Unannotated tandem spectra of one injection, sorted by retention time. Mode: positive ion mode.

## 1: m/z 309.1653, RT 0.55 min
#m/z | RelativeIntensity
180.083 | 13
181.048 | 90
182.051 | 14
202.111 | 13
225.077 | 81
226.080 | 15
231.066 | 38
242.055 | 13
260.066 | 20
275.092 | 100

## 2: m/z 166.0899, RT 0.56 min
#m/z | RelativeIntensity
91.053 | 11
93.063 | 6
103.053 | 100
104.057 | 10
107.049 | 4
108.038 | 3
119.070 | 6
120.034 | 3
120.080 | 88
121.082 | 8

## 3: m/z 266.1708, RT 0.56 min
#m/z | RelativeIntensity
112.110 | 17
122.069 | 12
123.043 | 100
136.060 | 36
137.046 | 8
145.029 | 14
165.056 | 7
177.049 | 6
202.111 | 6
222.115 | 36

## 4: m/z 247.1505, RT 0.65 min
#m/z | RelativeIntensity
115.054 | 11
118.064 | 47
119.064 | 12
142.065 | 10
143.072 | 24
144.081 | 37
146.060 | 100
147.062 | 8
170.058 | 11
188.069 | 27

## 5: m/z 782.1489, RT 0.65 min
#m/z | RelativeIntensity
144.080 | 100
145.084 | 12
161.108 | 10
540.004 | 1
622.029 | 18
623.034 | 3
624.037 | 1

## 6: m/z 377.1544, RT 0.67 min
#m/z | RelativeIntensity
99.042 | 6
159.094 | 4
172.084 | 8
200.084 | 11
216.078 | 9
243.089 | 100
244.089 | 12
246.916 | 5
331.139 | 4
335.167 | 4

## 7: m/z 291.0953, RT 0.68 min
#m/z | RelativeIntensity
95.086 | 10
120.050 | 9
123.042 | 69
139.038 | 100
140.043 | 9
147.045 | 29
161.060 | 14
177.056 | 10
179.069 | 12
207.065 | 12

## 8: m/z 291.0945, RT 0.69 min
#m/z | RelativeIntensity
119.048 | 11
123.043 | 89
139.038 | 100
147.043 | 45
148.045 | 10
161.059 | 24
177.056 | 9
179.072 | 16
189.051 | 10
207.064 | 28

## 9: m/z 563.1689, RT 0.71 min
#m/z | RelativeIntensity
107.048 | 36
119.049 | 47
123.043 | 29
139.038 | 59
147.043 | 100
231.066 | 49
255.066 | 39
273.075 | 40
275.056 | 28
287.054 | 70

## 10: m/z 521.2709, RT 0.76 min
#m/z | RelativeIntensity
133.066 | 98
138.849 | 98
259.990 | 100

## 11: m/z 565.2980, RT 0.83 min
#m/z | RelativeIntensity
107.048 | 67
119.049 | 53
139.036 | 51
147.044 | 100
257.048 | 29
273.077 | 39
285.075 | 31
287.057 | 60
291.087 | 31
409.093 | 30

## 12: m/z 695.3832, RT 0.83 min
#m/z | RelativeIntensity
221.125 | 6
222.112 | 100
223.118 | 16
293.187 | 52
294.197 | 8
457.243 | 8
622.028 | 11
693.333 | 7

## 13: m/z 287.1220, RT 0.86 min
#m/z | RelativeIntensity
105.033 | 28
150.092 | 10
168.101 | 100
172.086 | 58
173.107 | 14
174.109 | 11
200.074 | 10
216.076 | 19
243.089 | 69
272.126 | 10

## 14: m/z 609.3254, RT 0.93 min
#m/z | RelativeIntensity
303.017 | 24
303.049 | 100
304.056 | 26
346.126 | 14

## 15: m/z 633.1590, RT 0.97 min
#m/z | RelativeIntensity
219.021 | 8
237.032 | 5
303.050 | 40
324.023 | 16
325.031 | 22
331.098 | 100
332.104 | 11
395.030 | 19
487.079 | 9
622.031 | 31

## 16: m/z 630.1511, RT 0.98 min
#m/z | RelativeIntensity
303.051 | 70
304.062 | 12
324.027 | 16
325.030 | 14
331.101 | 100
377.014 | 15
395.026 | 18
419.026 | 10
487.090 | 9
503.048 | 9

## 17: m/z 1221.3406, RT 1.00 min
#m/z | RelativeIntensity
129.053 | 5
147.059 | 1
303.051 | 100
304.052 | 13
305.055 | 2
465.104 | 10
466.087 | 3
633.150 | 4

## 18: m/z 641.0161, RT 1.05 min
#m/z | RelativeIntensity
371.972 | 7
457.979 | 6
518.012 | 10
540.001 | 10
562.004 | 9
582.019 | 16
602.025 | 100
603.032 | 16
630.990 | 6
637.973 | 14

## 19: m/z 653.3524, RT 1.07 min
#m/z | RelativeIntensity
245.033 | 54
339.216 | 75
542.988 | 56
602.027 | 94
622.018 | 100
623.027 | 59
643.974 | 58

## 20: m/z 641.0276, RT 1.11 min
#m/z | RelativeIntensity
219.148 | 11
222.113 | 33
293.187 | 11
518.001 | 15
540.000 | 9
582.008 | 13
602.023 | 100
603.022 | 14
637.973 | 17
639.345 | 27

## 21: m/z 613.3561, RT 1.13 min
#m/z | RelativeIntensity
157.092 | 16
303.053 | 100
304.049 | 36
333.145 | 24
355.215 | 16

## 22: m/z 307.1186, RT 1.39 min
#m/z | RelativeIntensity
123.045 | 6
142.063 | 5
188.089 | 4
215.910 | 6
217.935 | 7
261.055 | 5
261.103 | 100
262.104 | 12
265.908 | 5

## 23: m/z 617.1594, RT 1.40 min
#m/z | RelativeIntensity
289.939 | 25
331.101 | 56
339.226 | 20
351.964 | 24
393.968 | 27
455.988 | 17
475.989 | 28
477.993 | 38
540.003 | 100
558.010 | 25

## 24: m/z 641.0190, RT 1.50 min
#m/z | RelativeIntensity
269.935 | 5
455.986 | 13
518.003 | 8
522.001 | 6
538.012 | 11
540.011 | 6
582.016 | 13
583.030 | 7
602.025 | 100
603.024 | 11

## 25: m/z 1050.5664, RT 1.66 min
#m/z | RelativeIntensity
622.031 | 6
1031.540 | 6
1032.537 | 100
1033.534 | 39
1034.539 | 16
1048.534 | 5

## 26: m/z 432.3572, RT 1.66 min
#m/z | RelativeIntensity
112.075 | 16
123.115 | 5
161.134 | 9
229.090 | 5
240.109 | 5
255.205 | 5
273.221 | 6
414.269 | 6
414.338 | 100
415.343 | 25

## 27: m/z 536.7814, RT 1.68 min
#m/z | RelativeIntensity
84.081 | 18
112.074 | 80
145.049 | 11
147.117 | 10
414.338 | 36
415.345 | 12
527.763 | 100
528.263 | 55
528.769 | 17
529.272 | 12

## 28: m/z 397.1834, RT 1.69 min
#m/z | RelativeIntensity
115.958 | 8
118.065 | 15
131.072 | 7
133.968 | 10
164.071 | 21
190.085 | 79
191.089 | 9
243.942 | 7
351.170 | 100
352.172 | 17

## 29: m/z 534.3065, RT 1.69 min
#m/z | RelativeIntensity
84.080 | 22
97.027 | 11
112.074 | 31
127.040 | 11
161.130 | 15
414.339 | 55
415.337 | 14
479.129 | 10
527.763 | 100
528.269 | 46

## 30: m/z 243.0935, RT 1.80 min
#m/z | RelativeIntensity
103.053 | 7
145.076 | 20
170.070 | 22
172.087 | 100
173.090 | 13
198.064 | 58
199.066 | 8
200.080 | 11
216.077 | 57
217.081 | 8

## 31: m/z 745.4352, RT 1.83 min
#m/z | RelativeIntensity
554.562 | 37
558.042 | 56
602.019 | 100
622.023 | 48
690.133 | 39
705.988 | 69

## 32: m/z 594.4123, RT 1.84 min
#m/z | RelativeIntensity
149.096 | 6
161.132 | 12
255.211 | 54
256.215 | 11
273.220 | 11
435.274 | 27
436.275 | 6
576.390 | 100
577.391 | 34
578.394 | 9

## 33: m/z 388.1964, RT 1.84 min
#m/z | RelativeIntensity
133.064 | 53
137.069 | 8
151.039 | 8
173.061 | 16
179.067 | 8
191.070 | 100
192.074 | 11
243.090 | 8
311.131 | 10
353.152 | 21

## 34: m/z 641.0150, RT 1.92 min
#m/z | RelativeIntensity
455.992 | 14
475.996 | 6
518.019 | 8
537.997 | 7
539.993 | 8
562.005 | 10
601.965 | 11
602.024 | 100
603.023 | 12
637.971 | 11

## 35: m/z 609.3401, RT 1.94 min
#m/z | RelativeIntensity
222.114 | 100
223.116 | 14
255.209 | 13
293.184 | 21
303.056 | 7
371.203 | 14
427.274 | 7
591.313 | 7
592.390 | 17
593.406 | 9

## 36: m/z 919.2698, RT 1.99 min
#m/z | RelativeIntensity
137.061 | 4
167.035 | 13
177.054 | 32
178.061 | 6
245.077 | 6
273.076 | 4
291.087 | 15
303.052 | 100
304.058 | 13
622.036 | 7

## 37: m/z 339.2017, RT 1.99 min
#m/z | RelativeIntensity
94.030 | 4
136.075 | 47
137.084 | 5
164.069 | 100
165.074 | 15
182.082 | 10
205.059 | 4

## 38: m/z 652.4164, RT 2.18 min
#m/z | RelativeIntensity
165.093 | 12
255.211 | 55
256.214 | 9
435.274 | 20
545.351 | 17
574.373 | 23
575.381 | 17
592.385 | 100
593.390 | 36
634.394 | 15

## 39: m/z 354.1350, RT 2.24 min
#m/z | RelativeIntensity
209.026 | 5
210.036 | 100
211.038 | 18
221.107 | 40
222.108 | 7
227.061 | 4
247.121 | 11
253.079 | 50
254.082 | 10
279.095 | 19

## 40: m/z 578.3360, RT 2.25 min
#m/z | RelativeIntensity
114.088 | 14
126.126 | 8
147.117 | 14
161.132 | 30
255.210 | 100
256.214 | 21
435.274 | 21
560.394 | 42
561.398 | 15
576.390 | 18

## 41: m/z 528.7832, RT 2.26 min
#m/z | RelativeIntensity
115.037 | 29
127.038 | 27
147.119 | 33
161.132 | 66
199.145 | 30
255.216 | 44
273.221 | 27
416.353 | 100
417.356 | 36
479.132 | 30

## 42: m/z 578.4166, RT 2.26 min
#m/z | RelativeIntensity
147.115 | 14
161.133 | 26
255.211 | 100
256.214 | 20
273.222 | 16
435.277 | 19
436.277 | 13
560.396 | 43
561.398 | 15
576.386 | 20

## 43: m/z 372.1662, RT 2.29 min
#m/z | RelativeIntensity
148.050 | 50
148.086 | 16
149.051 | 6
176.082 | 100
177.087 | 11
209.087 | 6
229.915 | 6
247.932 | 7
265.943 | 5
372.161 | 11

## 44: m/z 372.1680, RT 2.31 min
#m/z | RelativeIntensity
133.075 | 5
148.051 | 43
148.086 | 16
176.082 | 100
177.083 | 5
229.920 | 3
247.929 | 5
265.946 | 3
311.947 | 5
334.934 | 2

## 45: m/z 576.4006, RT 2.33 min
#m/z | RelativeIntensity
147.118 | 19
161.131 | 25
255.210 | 100
256.215 | 25
273.221 | 22
396.329 | 17
414.340 | 11
435.276 | 12
560.393 | 13
573.362 | 8

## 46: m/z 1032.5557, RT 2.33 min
#m/z | RelativeIntensity
145.050 | 29
255.186 | 25
255.213 | 54
256.213 | 24
396.332 | 40
414.339 | 100
597.329 | 25
622.027 | 41
623.016 | 24
1029.517 | 28

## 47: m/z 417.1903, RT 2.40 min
#m/z | RelativeIntensity
107.048 | 52
130.064 | 25
131.069 | 4
146.059 | 15
188.070 | 100
189.075 | 11
234.094 | 18
248.106 | 3
294.112 | 31
295.117 | 7

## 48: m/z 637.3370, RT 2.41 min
#m/z | RelativeIntensity
323.112 | 3
343.167 | 30
344.172 | 100
345.176 | 20
469.254 | 14
470.264 | 7
512.240 | 12
513.254 | 4
602.022 | 7
634.342 | 3

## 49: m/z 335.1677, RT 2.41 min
#m/z | RelativeIntensity
212.102 | 18
213.103 | 19
226.075 | 25
228.090 | 18
229.131 | 39
241.098 | 46
255.114 | 15
257.129 | 100
258.132 | 18
283.100 | 16

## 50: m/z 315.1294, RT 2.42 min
#m/z | RelativeIntensity
103.054 | 14
105.069 | 25
107.048 | 54
123.043 | 68
133.064 | 100
145.064 | 50
149.059 | 22
161.061 | 16
264.072 | 14
279.103 | 19

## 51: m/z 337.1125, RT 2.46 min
#m/z | RelativeIntensity
189.099 | 10
214.118 | 10
215.126 | 10
229.133 | 29
243.112 | 18
244.113 | 10
257.128 | 100
258.125 | 14
285.122 | 22
286.127 | 8

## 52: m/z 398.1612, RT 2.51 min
#m/z | RelativeIntensity
115.957 | 9
133.970 | 7
146.079 | 9
210.038 | 22
221.110 | 47
253.080 | 100
254.082 | 20
255.081 | 8
279.094 | 26
398.156 | 10

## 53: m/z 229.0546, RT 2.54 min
#m/z | RelativeIntensity
128.060 | 40
129.068 | 17
131.048 | 12
139.053 | 18
155.056 | 8
157.065 | 100
158.067 | 17
173.059 | 10
184.052 | 15
185.059 | 33

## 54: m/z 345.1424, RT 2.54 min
#m/z | RelativeIntensity
103.056 | 14
123.041 | 20
137.060 | 19
161.058 | 12
163.075 | 100
164.080 | 15
175.075 | 41
188.120 | 8
212.949 | 8
294.088 | 14

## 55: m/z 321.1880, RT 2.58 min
#m/z | RelativeIntensity
108.079 | 67
109.085 | 10
126.091 | 18
136.075 | 88
150.090 | 100
168.102 | 37
169.103 | 9
178.086 | 26
196.095 | 28
233.165 | 11

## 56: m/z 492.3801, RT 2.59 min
#m/z | RelativeIntensity
100.074 | 2
128.070 | 12
129.075 | 2
161.133 | 2
281.224 | 2
299.238 | 2
320.983 | 2
474.357 | 100
475.359 | 35
476.362 | 6

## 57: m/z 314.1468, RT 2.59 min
#m/z | RelativeIntensity
89.037 | 6
103.052 | 11
117.032 | 21
121.064 | 56
145.027 | 100
146.031 | 13
149.059 | 16
177.054 | 94
178.057 | 17
229.049 | 7

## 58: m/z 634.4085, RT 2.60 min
#m/z | RelativeIntensity
149.096 | 13
157.103 | 10
253.195 | 54
254.199 | 9
271.205 | 21
433.258 | 14
545.347 | 16
574.373 | 100
575.377 | 35
616.384 | 10

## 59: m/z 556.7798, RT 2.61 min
#m/z | RelativeIntensity
149.095 | 44
157.100 | 27
163.111 | 19
253.195 | 42
412.319 | 16
456.199 | 33
456.699 | 19
526.757 | 100
527.258 | 55
527.755 | 21

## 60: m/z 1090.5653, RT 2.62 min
#m/z | RelativeIntensity
145.049 | 16
149.097 | 15
253.195 | 23
271.205 | 9
365.284 | 8
383.292 | 7
412.319 | 7
1030.520 | 100
1031.522 | 56
1032.530 | 18

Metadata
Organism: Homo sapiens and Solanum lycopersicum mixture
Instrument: maXis
Serum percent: 20
Extract: 70/30 methanol/water, SPE Oasis HLB
Material: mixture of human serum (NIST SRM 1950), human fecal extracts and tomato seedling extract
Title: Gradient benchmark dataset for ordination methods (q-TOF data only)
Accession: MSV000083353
